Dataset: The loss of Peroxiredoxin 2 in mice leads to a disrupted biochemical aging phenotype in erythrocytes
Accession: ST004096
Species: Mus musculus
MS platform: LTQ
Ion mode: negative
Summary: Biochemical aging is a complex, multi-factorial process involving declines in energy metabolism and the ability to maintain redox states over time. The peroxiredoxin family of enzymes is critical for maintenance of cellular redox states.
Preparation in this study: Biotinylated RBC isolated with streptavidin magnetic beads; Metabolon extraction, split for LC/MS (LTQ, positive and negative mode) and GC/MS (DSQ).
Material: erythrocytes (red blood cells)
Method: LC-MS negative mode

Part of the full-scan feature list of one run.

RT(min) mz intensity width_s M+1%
5.47 598.0 3.9e4 3 38
5.47 105.8 2.1e4 4 -
5.47 858.3 1.9e4 10 84
5.47 860.2 1.8e4 5 -
5.48 305.4 7.2e4 2 26
5.48 381.3 2.6e4 2 -
5.48 542.2 1.5e4 2 -
5.49 255.3 1.0e7 2 16
5.49 511.9 2.6e5 1 20
5.49 301.0 1.3e5 1 16
5.49 402.3 9.3e4 2 -
5.49 597.4 3.2e4 2 -
5.49 405.5 2.8e4 10 -
5.49 353.2 2.6e4 3 -
5.49 463.8 2.4e4 2 32
5.49 859.6 2.4e4 10 -
5.49 347.4 2.2e4 12 -
5.49 316.4 2.2e4 4 -
5.49 778.4 1.6e4 2 -
5.49 413.1 1.5e4 2 -
5.50 473.3 1.1e6 2 29
5.50 830.3 3.9e5 5 65
5.50 534.6 2.6e5 2 17
5.50 808.4 2.3e5 6 47
5.50 584.1 2.0e4 4 51
5.50 293.2 2.0e4 2 -
5.50 805.3 1.7e4 5 -
5.50 510.3 4.0e4 3 -
5.51 232.3 9.6e4 1 20
5.51 534.1 4.4e4 2 -
5.51 439.3 2.8e4 1 45
5.51 303.3 2.2e4 3 -
5.51 423.1 2.0e4 3 29
5.51 243.3 1.7e4 2 -
5.52 281.3 2.0e6 2 21
5.52 327.1 3.3e4 2 -
5.53 351.3 1.3e5 3 26
5.53 297.3 4.2e4 3 -
5.53 832.4 1.5e5 6 -
5.53 359.3 2.1e4 3 32
5.54 269.3 3.4e5 2 19
5.54 331.3 1.9e5 7 28
5.54 246.3 2.6e4 2 -
5.54 662.7 1.5e4 5 -
5.55 299.4 5.1e4 2 -
5.55 446.4 4.6e4 11 -
5.55 406.5 2.5e4 8 -
5.55 341.4 1.6e4 2 -
5.55 837.0 1.6e4 4 -
5.55 302.5 4.0e5 2 17
5.55 301.6 1.1e5 2 -
5.55 300.5 1.9e4 3 -
5.56 248.2 2.1e5 1 19
5.56 833.5 8.7e4 12 38
5.56 884.0 3.4e4 8 -
5.57 345.3 2.2e5 13 -
5.57 307.3 1.2e5 2 31
5.57 819.2 3.6e4 9 -
5.57 339.3 2.7e4 2 35
5.58 205.2 4.7e5 2 15
5.58 445.4 1.2e5 12 -
5.58 790.6 2.3e4 8 -
5.58 500.3 8.4e4 2 38
5.58 870.2 1.9e4 7 -
5.59 524.3 1.9e5 2 29
5.59 818.1 6.9e4 7 -
5.59 314.5 2.4e4 2 -
5.59 885.0 2.0e4 9 -
5.60 559.5 2.6e4 8 -
5.60 295.4 2.0e4 2 -
5.60 791.5 1.6e4 8 -
5.60 392.6 1.5e4 5 -
5.60 599.4 6.7e4 2 -
5.60 874.6 3.9e4 11 -
5.60 404.4 3.4e4 11 -
5.61 311.4 3.7e4 3 17
5.61 175.1 2.2e4 17 -
5.62 106.3 6.6e4 3 -
5.62 806.3 5.7e4 5 -
5.62 184.1 3.5e4 59 -
5.62 375.4 1.9e4 2 -
5.62 722.4 1.9e4 4 31
5.62 377.8 1.9e4 2 -
5.62 877.6 1.7e4 2 -
5.62 903.8 1.5e4 2 -
5.62 318.6 2.8e7 2 20
5.62 637.5 7.3e6 2 30
5.62 635.8 1.1e6 2 -
5.62 364.2 3.6e5 2 23
5.62 379.1 4.7e4 3 -
5.62 650.5 3.1e4 3 -
5.62 532.2 3.0e4 3 43
5.62 484.4 2.4e4 2 -
5.62 765.5 1.6e4 3 -
5.62 408.5 1.5e4 2 -
5.63 317.8 8.4e6 2 -
5.63 636.4 4.1e6 2 -
5.63 316.8 1.1e6 2 -
5.63 500.3 9.0e4 2 44
5.63 402.4 4.9e4 1 -
